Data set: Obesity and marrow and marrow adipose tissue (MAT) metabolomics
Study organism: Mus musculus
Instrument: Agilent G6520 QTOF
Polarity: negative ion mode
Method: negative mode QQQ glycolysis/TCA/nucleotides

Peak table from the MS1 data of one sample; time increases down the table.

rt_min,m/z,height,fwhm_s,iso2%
20.37,703.0,4.1e2,8,-
20.39,485.0,6.1e2,8,-
20.39,662.0,3.8e2,6,-
20.39,784.0,3.3e2,7,-
20.39,528.9,3.2e2,18,-
20.39,700.0,3.0e2,9,-
20.39,621.4,2.4e2,6,-
20.40,378.0,6.1e2,14,-
20.40,339.5,5.0e2,8,-
20.40,475.3,4.9e2,141,-
20.40,242.0,4.2e2,5,-
20.40,227.2,3.0e2,8,-
20.42,169.0,5.4e2,11,-
20.44,85.0,7.7e2,13,-
20.44,196.0,6.8e2,17,-
20.44,410.1,5.4e2,14,-
20.44,435.3,4.0e2,8,-
20.45,87.0,6.7e2,13,-
20.45,179.0,4.2e2,12,-
20.45,253.1,3.3e2,11,-
20.47,457.0,5.3e2,13,-
20.47,155.0,4.6e2,10,-
20.50,136.9,4.5e2,12,-
20.52,425.1,6.5e2,13,-
20.52,155.9,4.1e2,12,-
20.53,257.9,7.0e2,13,-
20.53,579.3,4.4e2,92,-
20.58,260.9,5.8e2,55,-
20.60,332.9,4.4e2,27,-
20.60,476.3,3.9e2,7,-
20.60,514.3,3.3e2,8,-
20.62,134.9,6.3e2,12,-
20.62,559.1,4.7e2,19,-
20.62,235.9,3.9e2,10,-
20.62,519.3,3.7e2,12,-
20.62,448.2,3.7e2,5,-
20.62,479.3,3.2e2,5,-
20.62,458.2,3.1e2,5,-
20.62,421.2,2.5e2,5,-
20.63,251.0,4.9e2,27,-
20.63,227.0,4.8e2,8,-
20.63,673.3,3.6e2,25,-
20.63,332.0,3.2e2,11,-
20.65,351.0,7.2e2,6,-
20.65,591.3,3.4e2,27,-
20.65,194.9,3.4e2,13,-
20.65,253.2,2.7e2,7,-
20.65,581.3,2.6e2,5,-
20.67,444.9,5.4e2,22,-
20.67,229.0,3.8e2,9,-
20.67,435.3,3.3e2,10,-
20.68,528.3,3.2e2,10,-
20.70,59.0,5.0e2,11,-
20.75,475.3,4.9e2,47,-
20.75,136.9,4.6e2,12,-
20.75,500.3,3.6e2,10,-
20.77,434.3,5.0e2,76,-
20.78,259.9,6.2e2,50,-
20.78,339.0,4.9e2,44,-
20.78,506.3,4.9e2,57,-
20.78,420.2,4.0e2,32,-
20.78,544.3,3.2e2,10,-
20.78,476.3,2.9e2,5,-
20.78,458.2,2.8e2,7,-
20.80,348.9,7.5e2,47,-
20.80,477.3,6.9e2,28,-
20.80,353.9,3.2e2,5,-
20.80,329.0,3.1e2,16,-
20.80,697.4,3.0e2,4,-
20.82,327.0,6.8e2,30,-
20.82,270.9,6.0e2,48,-
20.82,527.3,5.2e2,64,-
20.82,233.1,5.1e2,32,-
20.82,447.3,4.6e2,54,-
20.82,663.3,4.2e2,61,-
20.83,418.2,8.1e2,24,-
20.83,199.8,7.0e2,34,-
20.83,116.1,5.5e2,9,-
20.83,578.8,3.9e2,26,-
20.83,235.9,3.7e2,23,-
20.85,345.1,5.6e2,14,-
20.85,546.3,4.6e2,16,-
20.85,460.2,4.3e2,53,-
20.85,347.1,2.8e2,6,-
20.87,445.2,4.6e2,111,-
20.87,401.2,2.7e2,9,-
20.88,136.9,3.3e2,5,-
20.88,421.2,2.8e2,11,-
20.90,362.1,4.8e2,14,-
20.90,229.0,2.8e2,7,-
20.93,116.1,4.4e2,10,-
20.95,345.1,4.7e2,11,-
20.95,403.0,4.7e2,48,-
20.95,176.0,4.2e2,15,-
20.95,727.4,3.5e2,15,-
20.95,358.2,3.1e2,19,-
20.97,284.3,8.5e2,17,-
20.97,251.0,4.2e2,13,-
20.97,458.2,3.1e2,7,-
20.98,257.9,7.5e2,6,-
20.98,134.9,5.6e2,25,-
21.00,275.0,8.3e2,13,-
21.02,253.0,4.4e2,41,-
21.03,155.9,6.0e2,34,-
21.05,743.1,5.6e2,14,-
21.05,673.3,4.3e2,14,-
21.05,475.8,3.3e2,43,-
21.05,476.8,3.2e2,10,-
21.08,272.9,4.5e2,51,-
21.08,354.9,3.2e2,8,-
21.08,173.1,2.7e2,15,-
21.10,544.3,5.5e2,11,-
21.10,326.0,3.3e2,10,-
21.10,390.3,2.9e2,7,-
21.12,268.9,9.9e2,16,-
21.12,504.3,9.7e2,56,-
21.12,209.9,8.7e2,45,-
21.12,164.8,8.6e2,19,-
21.12,257.9,6.4e2,7,-
21.12,367.9,5.8e2,52,-
21.12,332.1,3.7e2,13,-
21.12,500.3,3.5e2,11,-
21.12,435.3,3.5e2,17,-
21.12,331.1,3.0e2,6,-
21.13,249.1,5.2e2,18,-
21.13,490.8,4.8e2,43,-
21.13,368.9,4.3e2,12,-
21.13,420.2,4.1e2,29,-
21.13,353.9,3.6e2,19,-
21.13,546.3,3.5e2,30,-
21.13,471.3,3.5e2,25,-
21.13,514.3,3.2e2,9,-
21.13,444.9,3.0e2,13,-
21.15,281.2,9.8e2,11,-
21.15,116.1,4.6e2,18,-
21.16,408.3,5.1e2,33,-
21.16,332.9,4.6e2,48,-
21.16,535.8,3.8e2,5,-
21.16,697.4,3.2e2,7,-
21.18,257.9,8.0e2,24,-
21.18,274.1,3.8e2,27,-
21.20,543.3,3.1e2,7,-
21.25,275.0,6.3e2,28,-
21.25,681.3,2.9e2,4,-
21.30,382.9,9.0e2,6,-
21.30,361.0,8.2e2,9,-
21.30,556.9,6.5e2,5,-
21.30,397.5,4.2e2,6,-
21.30,375.1,2.9e2,8,-
21.31,460.9,8.8e2,8,-
21.31,189.0,7.2e2,8,-
21.35,235.9,4.7e2,15,-
21.36,155.9,4.0e2,9,-
21.38,199.8,3.6e2,8,-
21.41,671.3,4.5e2,45,-
21.41,276.9,4.3e2,96,-
21.41,594.8,2.9e2,6,-
21.41,390.3,2.8e2,19,-
21.43,505.3,7.5e2,48,-
21.43,291.1,4.1e2,7,-
21.43,519.3,3.2e2,5,-
21.45,506.0,7.6e2,10,-
21.45,526.0,7.5e2,10,-
21.46,346.1,6.8e2,9,-
21.46,464.3,5.1e2,40,-
21.46,291.1,4.3e2,15,-
21.46,530.0,3.8e2,9,-
21.50,464.1,6.8e2,17,-
21.50,742.1,4.1e2,5,-
21.50,590.0,3.5e2,9,-
21.51,582.0,6.8e2,11,-
21.51,136.9,5.0e2,52,-
21.53,169.0,2.6e2,9,-
21.55,344.0,4.1e2,14,-
21.55,116.1,4.1e2,5,-
21.55,372.0,2.4e2,6,-
21.56,284.3,7.7e2,10,-
21.56,447.3,4.1e2,6,-
21.56,475.3,3.9e2,8,-
21.56,214.9,3.8e2,8,-
21.56,535.8,3.6e2,9,-
21.56,460.2,3.4e2,10,-
21.58,472.2,4.7e2,25,-
21.58,275.0,4.7e2,15,-
21.58,235.9,4.1e2,30,-
21.58,289.1,3.2e2,5,-
21.60,346.9,9.3e2,26,-
21.60,233.1,4.5e2,33,-
21.60,434.3,4.4e2,10,-
21.60,506.3,4.3e2,22,-
21.61,546.3,3.7e2,8,-
21.65,253.0,2.8e2,9,-
21.65,435.3,2.7e2,8,-
21.66,270.9,5.2e2,25,-
21.66,444.9,3.9e2,22,-
21.68,401.2,3.1e2,17,-
21.68,251.0,2.5e2,10,-
21.70,257.9,8.7e2,15,-
21.70,504.3,7.1e2,29,-
21.70,527.3,2.9e2,9,-
